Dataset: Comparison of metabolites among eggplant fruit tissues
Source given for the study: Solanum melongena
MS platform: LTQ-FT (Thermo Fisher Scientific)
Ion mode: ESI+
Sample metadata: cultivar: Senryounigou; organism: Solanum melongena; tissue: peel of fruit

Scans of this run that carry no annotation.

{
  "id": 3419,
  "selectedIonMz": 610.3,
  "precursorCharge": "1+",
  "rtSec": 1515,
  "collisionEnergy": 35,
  "peaks": {"195.2": 0.13,"365.2": 0.11,"368.2": 0.14,"397.2": 1.00,"398.3": 0.23,"436.3": 0.14,"448.3": 0.92,"449.2": 0.20,"577.3": 0.24,"578.3": 0.08}
}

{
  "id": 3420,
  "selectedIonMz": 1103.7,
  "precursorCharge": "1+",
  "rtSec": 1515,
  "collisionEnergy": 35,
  "peaks": {"485.5": 0.13,"486.4": 0.13,"647.3": 0.20,"665.3": 1.00,"666.4": 0.42,"667.4": 0.12,"892.5": 0.13,"1043.5": 0.34,"1044.5": 0.27,"1083.7": 0.24}
}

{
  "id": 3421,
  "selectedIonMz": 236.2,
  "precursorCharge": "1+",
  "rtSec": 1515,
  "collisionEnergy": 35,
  "peaks": {"86.1": 1.00,"87.1": 0.06}
}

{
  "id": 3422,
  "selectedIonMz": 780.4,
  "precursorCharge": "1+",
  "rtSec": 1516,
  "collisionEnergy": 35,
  "peaks": {"471.3": 0.36,"472.3": 0.61,"563.4": 0.17,"580.3": 0.73,"581.4": 0.20,"734.6": 0.15,"745.5": 0.20,"762.5": 1.00,"763.5": 0.82,"764.5": 0.57}
}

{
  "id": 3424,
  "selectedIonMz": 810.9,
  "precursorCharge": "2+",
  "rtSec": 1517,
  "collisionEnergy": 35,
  "peaks": {"666.0": 0.25,"680.1": 1.00,"722.6": 0.22,"736.4": 1.00,"737.2": 0.91,"787.9": 0.20,"788.6": 0.20,"1164.6": 0.28,"1165.6": 0.19,"1221.6": 0.17}
}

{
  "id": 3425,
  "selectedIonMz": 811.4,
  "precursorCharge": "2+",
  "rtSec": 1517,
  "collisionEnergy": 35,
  "peaks": {"665.8": 0.14,"679.8": 0.47,"680.6": 0.48,"723.1": 0.19,"736.4": 0.83,"737.2": 1.00,"788.1": 0.26,"793.2": 0.14,"1164.6": 0.29,"1165.5": 0.17}
}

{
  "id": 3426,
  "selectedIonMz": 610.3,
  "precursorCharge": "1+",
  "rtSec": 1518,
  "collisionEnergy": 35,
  "peaks": {"195.2": 0.19,"365.3": 0.14,"368.2": 0.14,"397.2": 1.00,"398.4": 0.25,"436.2": 0.13,"448.3": 0.98,"449.3": 0.29,"577.3": 0.23,"578.4": 0.08}
}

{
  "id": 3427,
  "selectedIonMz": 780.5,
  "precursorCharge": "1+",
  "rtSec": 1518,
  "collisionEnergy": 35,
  "peaks": {"471.4": 0.44,"472.4": 0.54,"473.4": 0.19,"580.3": 0.65,"581.5": 0.18,"745.5": 0.18,"761.8": 0.27,"762.5": 1.00,"763.5": 0.83,"764.5": 0.57}
}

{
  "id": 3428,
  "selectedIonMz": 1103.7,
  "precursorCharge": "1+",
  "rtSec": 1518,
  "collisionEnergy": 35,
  "peaks": {"486.3": 0.15,"607.4": 0.13,"647.3": 0.25,"665.3": 1.00,"666.4": 0.42,"667.3": 0.13,"1043.5": 0.46,"1044.5": 0.25,"1083.6": 0.22,"1084.6": 0.15}
}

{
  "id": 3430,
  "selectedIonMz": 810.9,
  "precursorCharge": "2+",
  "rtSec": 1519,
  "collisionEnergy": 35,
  "peaks": {"666.1": 0.27,"680.1": 0.96,"681.0": 0.22,"722.7": 0.22,"736.5": 1.00,"737.1": 0.75,"788.0": 0.13,"788.7": 0.21,"1164.6": 0.27,"1165.6": 0.20}
}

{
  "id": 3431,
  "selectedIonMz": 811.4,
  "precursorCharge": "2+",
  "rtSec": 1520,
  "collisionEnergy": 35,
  "peaks": {"666.7": 0.09,"680.1": 0.48,"681.1": 0.12,"722.7": 0.12,"736.6": 1.00,"737.6": 0.18,"793.1": 0.10,"1065.5": 0.10,"1164.5": 0.16,"1165.5": 0.10}
}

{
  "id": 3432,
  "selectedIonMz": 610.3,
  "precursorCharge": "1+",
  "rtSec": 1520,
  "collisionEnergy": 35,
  "peaks": {"195.1": 0.18,"236.2": 0.12,"365.3": 0.12,"368.2": 0.16,"397.3": 0.97,"398.3": 0.27,"436.3": 0.11,"448.3": 1.00,"449.3": 0.22,"577.4": 0.23}
}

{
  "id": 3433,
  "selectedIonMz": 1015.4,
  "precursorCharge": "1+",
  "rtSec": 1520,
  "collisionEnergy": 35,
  "peaks": {"595.2": 0.11,"613.5": 0.08,"631.2": 0.11,"730.5": 0.06,"759.3": 0.06,"769.4": 0.19,"786.6": 0.17,"787.3": 1.00,"805.2": 0.16,"979.3": 0.07}
}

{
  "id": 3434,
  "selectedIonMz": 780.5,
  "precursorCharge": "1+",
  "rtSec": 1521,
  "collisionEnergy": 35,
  "peaks": {"471.3": 0.45,"472.3": 1.00,"473.3": 0.26,"580.5": 0.54,"581.6": 0.24,"734.6": 0.18,"761.5": 0.15,"762.5": 0.89,"763.5": 0.78,"764.5": 0.49}
}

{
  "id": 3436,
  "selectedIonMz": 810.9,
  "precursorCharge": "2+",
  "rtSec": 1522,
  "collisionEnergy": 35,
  "peaks": {"666.2": 0.16,"680.1": 0.60,"681.1": 0.11,"722.7": 0.13,"736.6": 1.00,"737.6": 0.18,"788.1": 0.16,"1065.5": 0.07,"1164.6": 0.19,"1165.6": 0.12}
}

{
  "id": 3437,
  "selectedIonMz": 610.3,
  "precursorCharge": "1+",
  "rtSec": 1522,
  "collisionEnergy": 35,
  "peaks": {"195.1": 0.13,"236.2": 0.09,"365.3": 0.13,"368.2": 0.11,"397.3": 1.00,"398.3": 0.24,"436.2": 0.13,"448.3": 0.92,"449.3": 0.22,"577.3": 0.22}
}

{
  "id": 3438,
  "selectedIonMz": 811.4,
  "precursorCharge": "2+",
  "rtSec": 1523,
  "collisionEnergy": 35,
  "peaks": {"665.9": 0.09,"680.1": 0.65,"681.1": 0.12,"736.6": 1.00,"737.6": 0.19,"788.2": 0.20,"1065.5": 0.08,"1164.6": 0.17,"1165.6": 0.13,"1221.6": 0.08}
}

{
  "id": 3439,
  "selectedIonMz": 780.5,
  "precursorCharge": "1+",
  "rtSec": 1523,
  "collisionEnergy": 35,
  "peaks": {"471.3": 0.39,"472.3": 0.59,"473.3": 0.15,"580.4": 0.59,"581.5": 0.19,"760.6": 0.20,"761.7": 0.18,"762.5": 1.00,"763.4": 0.59,"764.5": 0.36}
}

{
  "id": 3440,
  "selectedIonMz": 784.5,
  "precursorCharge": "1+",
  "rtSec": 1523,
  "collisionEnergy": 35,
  "peaks": {"471.3": 0.10,"473.3": 0.11,"514.3": 0.23,"532.4": 0.33,"746.5": 0.07,"764.5": 0.44,"765.7": 0.42,"766.6": 1.00,"767.5": 0.46,"768.5": 0.11}
}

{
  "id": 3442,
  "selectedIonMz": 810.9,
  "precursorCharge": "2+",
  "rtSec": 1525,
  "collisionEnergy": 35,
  "peaks": {"665.8": 0.09,"666.6": 0.10,"679.8": 0.29,"680.5": 0.36,"722.7": 0.16,"736.6": 1.00,"737.5": 0.22,"788.1": 0.16,"1164.6": 0.18,"1165.6": 0.12}
}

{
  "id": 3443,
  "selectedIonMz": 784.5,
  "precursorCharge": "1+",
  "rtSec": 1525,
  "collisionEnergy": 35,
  "peaks": {"471.3": 0.08,"472.4": 0.06,"473.3": 0.10,"514.4": 0.11,"532.4": 0.13,"764.5": 0.34,"765.7": 0.28,"766.6": 1.00,"767.5": 0.46,"768.5": 0.11}
}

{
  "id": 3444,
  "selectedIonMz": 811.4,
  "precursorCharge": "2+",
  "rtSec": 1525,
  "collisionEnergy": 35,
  "peaks": {"665.9": 0.19,"666.6": 0.16,"679.8": 0.58,"680.6": 0.54,"722.7": 0.22,"736.4": 1.00,"737.0": 0.94,"788.1": 0.34,"1164.6": 0.31,"1165.6": 0.16}
}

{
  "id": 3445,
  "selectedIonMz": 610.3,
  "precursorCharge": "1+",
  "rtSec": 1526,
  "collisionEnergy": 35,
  "peaks": {"195.1": 0.15,"236.3": 0.09,"365.2": 0.10,"368.2": 0.09,"397.2": 0.95,"398.2": 0.25,"436.3": 0.11,"448.2": 1.00,"449.3": 0.23,"577.4": 0.24}
}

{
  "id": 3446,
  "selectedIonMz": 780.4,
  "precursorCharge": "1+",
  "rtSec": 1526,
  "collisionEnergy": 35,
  "peaks": {"455.3": 0.16,"471.4": 0.45,"472.4": 1.00,"473.4": 0.16,"580.4": 0.46,"760.4": 0.22,"761.5": 0.20,"762.5": 0.77,"763.6": 0.59,"764.5": 0.42}
}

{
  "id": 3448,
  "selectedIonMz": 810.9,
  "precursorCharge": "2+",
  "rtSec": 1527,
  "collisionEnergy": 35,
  "peaks": {"666.1": 0.28,"679.9": 0.58,"680.6": 0.50,"722.7": 0.26,"736.5": 1.00,"737.1": 0.84,"787.9": 0.15,"788.7": 0.15,"1164.6": 0.32,"1165.6": 0.17}
}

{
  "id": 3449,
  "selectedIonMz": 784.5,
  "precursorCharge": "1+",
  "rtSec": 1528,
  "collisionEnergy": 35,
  "peaks": {"473.3": 0.10,"474.6": 0.07,"530.3": 0.06,"532.4": 0.07,"546.4": 0.06,"764.5": 0.42,"765.5": 0.27,"766.6": 1.00,"767.6": 0.50,"768.6": 0.07}
}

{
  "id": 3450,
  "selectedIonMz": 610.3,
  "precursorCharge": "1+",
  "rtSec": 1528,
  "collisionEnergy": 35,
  "peaks": {"195.0": 0.16,"365.3": 0.12,"368.2": 0.09,"397.3": 1.00,"398.3": 0.23,"436.3": 0.11,"448.3": 0.92,"449.3": 0.25,"577.4": 0.23,"578.4": 0.09}
}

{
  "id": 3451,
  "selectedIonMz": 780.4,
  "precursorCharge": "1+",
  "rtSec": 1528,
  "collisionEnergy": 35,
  "peaks": {"455.3": 0.19,"471.3": 0.49,"472.3": 1.00,"530.4": 0.18,"580.4": 0.21,"760.5": 0.45,"761.5": 0.38,"762.5": 0.73,"763.6": 0.42,"764.6": 0.63}
}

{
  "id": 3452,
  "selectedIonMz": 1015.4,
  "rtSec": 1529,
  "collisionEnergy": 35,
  "peaks": {"585.4": 0.06,"595.2": 0.06,"613.4": 0.09,"631.2": 0.09,"741.1": 0.08,"787.2": 1.00,"803.1": 0.07,"805.0": 0.30,"823.2": 0.12,"979.3": 0.21}
}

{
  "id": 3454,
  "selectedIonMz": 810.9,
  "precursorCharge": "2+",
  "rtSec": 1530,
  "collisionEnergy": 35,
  "peaks": {"666.1": 0.21,"680.1": 0.67,"681.0": 0.15,"722.7": 0.18,"736.6": 1.00,"737.6": 0.19,"788.1": 0.17,"793.2": 0.13,"1065.5": 0.12,"1164.5": 0.19}
}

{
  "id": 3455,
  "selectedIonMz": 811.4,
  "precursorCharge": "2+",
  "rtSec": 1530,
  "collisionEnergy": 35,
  "peaks": {"666.2": 0.16,"679.9": 0.34,"680.5": 0.33,"722.7": 0.17,"736.7": 1.00,"737.6": 0.23,"788.1": 0.18,"1065.5": 0.10,"1164.5": 0.17,"1165.5": 0.13}
}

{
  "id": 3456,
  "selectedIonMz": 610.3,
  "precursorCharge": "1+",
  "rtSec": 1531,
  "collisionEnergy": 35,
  "peaks": {"195.2": 0.18,"236.2": 0.08,"365.2": 0.13,"368.4": 0.12,"397.2": 1.00,"398.2": 0.23,"436.1": 0.12,"448.3": 0.98,"449.3": 0.26,"577.3": 0.24}
}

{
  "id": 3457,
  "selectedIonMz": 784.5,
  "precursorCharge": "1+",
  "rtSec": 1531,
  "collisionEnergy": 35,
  "peaks": {"471.3": 0.33,"472.4": 0.13,"473.4": 0.16,"530.3": 0.43,"531.5": 0.12,"764.5": 0.71,"765.5": 0.42,"766.5": 1.00,"767.5": 0.46,"768.6": 0.09}
}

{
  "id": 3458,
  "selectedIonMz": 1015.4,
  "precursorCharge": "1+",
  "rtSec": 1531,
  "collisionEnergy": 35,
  "peaks": {"613.4": 0.10,"631.1": 0.10,"769.3": 0.11,"786.3": 0.13,"787.2": 1.00,"803.2": 0.10,"804.4": 0.10,"805.4": 0.37,"823.2": 0.09,"979.2": 0.20}
}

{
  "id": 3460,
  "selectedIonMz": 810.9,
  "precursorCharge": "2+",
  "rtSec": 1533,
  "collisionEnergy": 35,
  "peaks": {"665.9": 0.12,"666.5": 0.09,"679.8": 0.31,"680.5": 0.40,"723.2": 0.12,"736.6": 1.00,"737.5": 0.15,"788.2": 0.13,"1164.6": 0.20,"1165.6": 0.11}
}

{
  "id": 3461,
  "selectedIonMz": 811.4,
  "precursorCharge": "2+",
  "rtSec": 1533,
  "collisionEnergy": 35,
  "peaks": {"666.6": 0.11,"679.8": 0.30,"680.4": 0.29,"722.4": 0.08,"736.7": 1.00,"737.6": 0.19,"788.1": 0.15,"1164.6": 0.13,"1165.6": 0.12,"1221.6": 0.10}
}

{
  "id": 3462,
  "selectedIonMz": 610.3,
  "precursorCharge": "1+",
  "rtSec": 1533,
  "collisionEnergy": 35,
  "peaks": {"195.1": 0.14,"236.3": 0.09,"365.2": 0.10,"397.2": 1.00,"398.3": 0.24,"436.2": 0.13,"448.2": 0.90,"449.3": 0.24,"577.4": 0.25,"578.3": 0.08}
}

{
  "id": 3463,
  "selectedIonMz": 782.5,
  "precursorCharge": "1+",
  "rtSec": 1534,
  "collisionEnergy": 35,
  "peaks": {"454.3": 0.18,"471.4": 0.88,"472.4": 1.00,"473.3": 0.25,"530.5": 0.34,"762.5": 0.71,"763.5": 0.51,"764.5": 0.79,"765.5": 0.63,"766.5": 0.47}
}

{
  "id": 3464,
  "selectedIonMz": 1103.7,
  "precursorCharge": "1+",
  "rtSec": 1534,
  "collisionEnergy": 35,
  "peaks": {"485.3": 0.14,"647.3": 0.29,"665.4": 1.00,"666.4": 0.43,"667.4": 0.14,"892.5": 0.14,"1043.4": 0.31,"1044.4": 0.21,"1083.6": 0.23,"1084.6": 0.18}
}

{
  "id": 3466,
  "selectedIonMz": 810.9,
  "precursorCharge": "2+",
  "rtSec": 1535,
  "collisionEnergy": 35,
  "peaks": {"666.1": 0.17,"679.8": 0.45,"680.6": 0.38,"722.6": 0.16,"736.6": 1.00,"737.6": 0.21,"788.1": 0.17,"1065.5": 0.12,"1164.5": 0.22,"1165.5": 0.12}
}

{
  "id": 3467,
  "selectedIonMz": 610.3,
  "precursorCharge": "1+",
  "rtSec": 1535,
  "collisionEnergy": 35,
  "peaks": {"195.1": 0.15,"365.2": 0.11,"368.3": 0.09,"397.3": 1.00,"398.4": 0.26,"436.2": 0.12,"448.3": 0.99,"449.3": 0.23,"577.3": 0.28,"578.4": 0.14}
}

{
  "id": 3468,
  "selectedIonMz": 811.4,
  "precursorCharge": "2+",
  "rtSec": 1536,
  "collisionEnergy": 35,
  "peaks": {"666.1": 0.24,"679.9": 0.52,"680.5": 0.45,"722.4": 0.15,"723.1": 0.15,"736.3": 1.00,"737.1": 0.97,"788.1": 0.29,"1164.6": 0.25,"1165.6": 0.18}
}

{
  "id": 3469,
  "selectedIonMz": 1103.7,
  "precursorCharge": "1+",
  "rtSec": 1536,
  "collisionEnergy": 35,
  "peaks": {"485.4": 0.17,"486.4": 0.16,"647.4": 0.26,"665.4": 1.00,"666.4": 0.44,"892.4": 0.18,"1043.5": 0.35,"1044.5": 0.17,"1083.6": 0.24,"1084.6": 0.18}
}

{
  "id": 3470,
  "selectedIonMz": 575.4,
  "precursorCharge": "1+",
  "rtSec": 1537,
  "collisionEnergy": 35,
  "peaks": {"507.4": 0.02,"508.5": 0.02,"525.4": 0.05,"526.4": 0.08,"541.4": 0.03,"543.4": 1.00,"544.5": 0.35,"556.5": 0.06,"557.8": 0.05,"558.4": 0.06}
}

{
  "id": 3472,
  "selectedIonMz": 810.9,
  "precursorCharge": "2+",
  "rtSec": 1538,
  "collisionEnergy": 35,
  "peaks": {"680.1": 0.90,"681.1": 0.21,"722.7": 0.23,"736.4": 0.92,"737.1": 1.00,"788.1": 0.22,"793.6": 0.13,"1065.5": 0.16,"1164.5": 0.32,"1165.5": 0.21}
}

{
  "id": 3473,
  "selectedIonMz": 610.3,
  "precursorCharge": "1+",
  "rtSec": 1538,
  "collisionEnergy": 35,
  "peaks": {"195.1": 0.18,"236.3": 0.08,"368.1": 0.10,"397.3": 0.90,"398.4": 0.24,"436.2": 0.14,"448.3": 1.00,"449.3": 0.26,"577.4": 0.27,"592.4": 0.08}
}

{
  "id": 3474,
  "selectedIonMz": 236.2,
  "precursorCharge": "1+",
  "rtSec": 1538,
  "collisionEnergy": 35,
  "peaks": {"86.0": 1.00,"87.1": 0.05}
}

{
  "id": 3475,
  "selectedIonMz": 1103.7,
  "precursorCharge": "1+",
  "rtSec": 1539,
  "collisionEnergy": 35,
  "peaks": {"485.5": 0.15,"486.4": 0.14,"647.3": 0.23,"665.3": 1.00,"666.4": 0.44,"892.4": 0.19,"1043.5": 0.30,"1044.5": 0.19,"1083.7": 0.22,"1084.7": 0.17}
}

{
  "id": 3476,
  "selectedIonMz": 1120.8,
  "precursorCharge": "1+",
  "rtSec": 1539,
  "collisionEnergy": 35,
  "peaks": {"570.5": 0.14,"665.3": 0.37,"666.4": 0.33,"882.0": 0.08,"893.3": 0.10,"1044.3": 0.30,"1045.4": 0.09,"1084.7": 0.17,"1101.5": 0.15,"1102.5": 1.00}
}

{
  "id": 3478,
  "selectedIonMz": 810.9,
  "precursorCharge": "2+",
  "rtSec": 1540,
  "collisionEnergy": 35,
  "peaks": {"665.9": 0.24,"666.5": 0.22,"680.1": 0.98,"681.2": 0.24,"722.5": 0.23,"736.4": 0.97,"737.2": 1.00,"787.9": 0.27,"1164.5": 0.27,"1165.5": 0.25}
}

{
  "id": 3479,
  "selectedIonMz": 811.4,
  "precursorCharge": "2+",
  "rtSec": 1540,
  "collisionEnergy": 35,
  "peaks": {"666.5": 0.09,"679.9": 0.40,"680.5": 0.29,"681.2": 0.10,"722.7": 0.16,"736.7": 1.00,"737.6": 0.19,"788.1": 0.18,"1164.5": 0.19,"1165.6": 0.13}
}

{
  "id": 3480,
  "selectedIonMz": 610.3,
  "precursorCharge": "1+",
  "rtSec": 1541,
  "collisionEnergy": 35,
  "peaks": {"195.2": 0.15,"365.3": 0.14,"368.3": 0.11,"397.2": 0.96,"398.3": 0.20,"436.3": 0.15,"448.3": 1.00,"449.3": 0.23,"577.3": 0.25,"578.3": 0.10}
}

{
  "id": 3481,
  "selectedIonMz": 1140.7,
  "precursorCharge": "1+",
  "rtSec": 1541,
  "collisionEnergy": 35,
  "peaks": {"1010.5": 0.05,"1053.6": 0.05,"1081.6": 1.00,"1082.6": 0.56,"1083.7": 0.16,"1084.6": 0.03,"1111.6": 0.04,"1121.7": 0.37,"1122.7": 0.23,"1123.7": 0.08}
}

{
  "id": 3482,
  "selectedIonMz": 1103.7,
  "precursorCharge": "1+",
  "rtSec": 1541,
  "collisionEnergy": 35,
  "peaks": {"485.3": 0.14,"486.3": 0.14,"647.3": 0.21,"665.3": 1.00,"666.4": 0.41,"892.4": 0.18,"1043.6": 0.30,"1044.5": 0.19,"1083.6": 0.15,"1084.6": 0.12}
}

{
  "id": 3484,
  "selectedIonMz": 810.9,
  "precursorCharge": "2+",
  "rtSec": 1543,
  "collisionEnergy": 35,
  "peaks": {"665.8": 0.19,"666.6": 0.18,"679.8": 0.67,"680.6": 0.52,"722.7": 0.26,"736.3": 1.00,"737.1": 1.00,"788.1": 0.24,"1164.6": 0.34,"1165.6": 0.21}
}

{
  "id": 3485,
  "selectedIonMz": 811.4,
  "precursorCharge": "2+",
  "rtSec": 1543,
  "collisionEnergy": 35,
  "peaks": {"666.1": 0.17,"680.1": 0.67,"681.1": 0.14,"722.6": 0.16,"736.6": 1.00,"737.6": 0.28,"788.2": 0.21,"1164.6": 0.22,"1165.7": 0.12,"1221.6": 0.11}
}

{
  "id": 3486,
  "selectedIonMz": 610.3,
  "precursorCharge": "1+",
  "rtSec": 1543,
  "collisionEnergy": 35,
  "peaks": {"195.1": 0.16,"236.3": 0.10,"365.3": 0.13,"368.2": 0.09,"397.3": 0.96,"398.3": 0.27,"436.2": 0.15,"448.3": 1.00,"449.3": 0.25,"577.4": 0.26}
}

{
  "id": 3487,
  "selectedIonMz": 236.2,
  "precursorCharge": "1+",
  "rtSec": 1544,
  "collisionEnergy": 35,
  "peaks": {"86.1": 1.00,"87.0": 0.06}
}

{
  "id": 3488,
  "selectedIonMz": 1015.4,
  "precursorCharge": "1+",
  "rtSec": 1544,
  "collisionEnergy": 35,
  "peaks": {"595.3": 0.18,"631.2": 0.17,"741.3": 0.26,"758.6": 0.18,"759.3": 0.52,"787.2": 0.61,"804.5": 0.26,"805.2": 0.73,"979.2": 1.00,"997.4": 0.22}
}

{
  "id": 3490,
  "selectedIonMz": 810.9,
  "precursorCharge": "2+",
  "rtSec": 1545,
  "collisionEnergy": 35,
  "peaks": {"666.1": 0.20,"680.0": 0.58,"681.1": 0.12,"722.7": 0.13,"736.6": 1.00,"737.6": 0.23,"788.2": 0.15,"1164.5": 0.21,"1165.6": 0.10,"1221.6": 0.08}
}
